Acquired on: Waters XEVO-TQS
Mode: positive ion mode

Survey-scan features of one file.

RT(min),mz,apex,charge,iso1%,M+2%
6.64,364.008,1.6e7,-,-,-
6.64,364.072,1.5e7,-,-,-
6.64,363.944,1.5e7,-,-,-
6.64,364.136,1.4e7,-,-,-
6.64,660.051,1.4e7,-,-,-
6.64,660.499,1.3e7,-,-,-
6.64,660.627,1.2e7,-,-,-
6.64,218.658,1.0e7,-,-,-
6.64,661.204,8.2e6,-,-,-
6.64,453.004,5.8e6,-,-,-
6.68,363.816,1.5e7,-,-,-
6.68,364.200,1.4e7,-,-,-
6.68,660.819,1.2e7,-,-,-
6.68,364.264,1.1e7,-,-,-
6.68,364.328,1.1e7,-,-,-
6.68,661.460,5.9e6,-,-,-
6.71,363.880,1.8e7,-,-,-
6.71,660.435,1.5e7,-,-,-
6.71,363.752,1.4e7,-,-,-
6.71,364.392,9.5e6,-,-,-
6.71,364.520,8.6e6,-,-,-
6.71,491.163,6.9e6,-,-,-
6.71,278.593,6.6e6,-,-,-
6.75,278.977,1.2e7,-,-,-
6.75,279.425,1.1e7,-,-,-
6.78,363.432,5.2e7,-,-,-
6.78,58.689,4.3e7,-,-,-
6.78,58.753,4.3e7,-,-,-
6.78,363.496,4.2e7,-,-,-
6.78,58.625,3.4e7,-,-,-
6.78,363.560,2.9e7,-,-,-
6.78,358.181,2.3e7,-,-,-
6.78,55.807,2.2e7,-,-,-
6.78,363.624,2.1e7,-,-,-
6.78,55.999,2.1e7,-,-,-
6.78,363.688,2.0e7,-,-,-
6.78,358.117,1.8e7,-,-,-
6.78,56.255,1.8e7,-,-,-
6.78,58.497,1.7e7,-,-,-
6.78,59.649,1.3e7,-,-,-
6.78,59.521,1.1e7,-,-,-
6.78,219.619,9.1e6,-,-,-
6.78,251.699,6.4e6,-,-,-
6.81,58.881,5.3e7,-,-,-
6.81,59.073,5.1e7,-,-,-
6.81,58.945,5.0e7,-,-,-
6.81,58.817,4.8e7,-,-,-
6.81,358.245,3.2e7,-,-,-
6.81,59.393,2.9e7,-,-,-
6.81,56.063,2.3e7,-,-,-
6.81,55.935,2.2e7,-,-,-
6.81,55.871,2.2e7,-,-,-
6.81,56.127,2.1e7,-,-,-
6.81,56.191,2.0e7,-,-,-
6.81,56.319,1.8e7,-,-,-
6.81,144.376,1.7e7,-,-,-
6.81,56.383,1.2e7,-,-,-
6.81,59.457,1.1e7,-,-,-
6.81,83.217,9.8e6,-,-,-
6.81,83.153,9.1e6,-,-,-
6.81,83.025,9.0e6,-,-,-
6.81,83.089,8.9e6,-,-,-
6.81,82.833,8.9e6,-,-,-
6.81,269.052,8.8e6,-,-,-
6.81,146.297,8.4e6,-,-,-
6.81,74.187,8.4e6,-,-,-
6.81,74.251,6.2e6,-,-,-
6.85,145.400,4.8e7,-,-,-
6.85,59.201,4.5e7,-,-,-
6.85,59.265,4.1e7,-,-,-
6.85,145.465,3.5e7,-,-,-
6.85,147.322,3.4e7,-,-,-
6.85,146.489,2.5e7,-,-,-
6.85,147.386,2.3e7,-,-,-
6.85,146.425,1.7e7,-,-,-
6.85,365.032,1.6e7,-,-,-
6.85,145.529,1.5e7,-,-,-
6.85,60.034,1.4e7,-,-,-
6.85,278.849,1.3e7,-,-,-
6.85,60.226,1.3e7,-,-,-
6.85,55.551,1.2e7,-,-,-
6.85,364.648,1.0e7,-,-,-
6.85,82.769,7.8e6,-,-,-
6.85,58.369,7.4e6,-,-,-
6.85,227.559,7.2e6,-,-,-
6.85,251.955,6.7e6,-,-,-
6.88,55.743,2.2e7,-,-,-
6.88,364.840,1.6e7,-,-,-
6.88,365.096,1.5e7,-,-,-
6.88,365.161,1.5e7,-,-,-
6.88,358.053,1.5e7,-,-,-
6.88,364.904,1.4e7,-,-,-
6.88,364.776,1.3e7,-,-,-
6.88,365.353,1.3e7,-,-,-
6.88,365.289,1.2e7,-,-,-
6.88,364.968,1.2e7,-,-,-
6.88,365.224,1.1e7,-,-,-
6.88,146.361,1.1e7,-,-,-
6.95,587.388,8.8e7,-,-,-
6.95,587.580,8.7e7,-,-,-
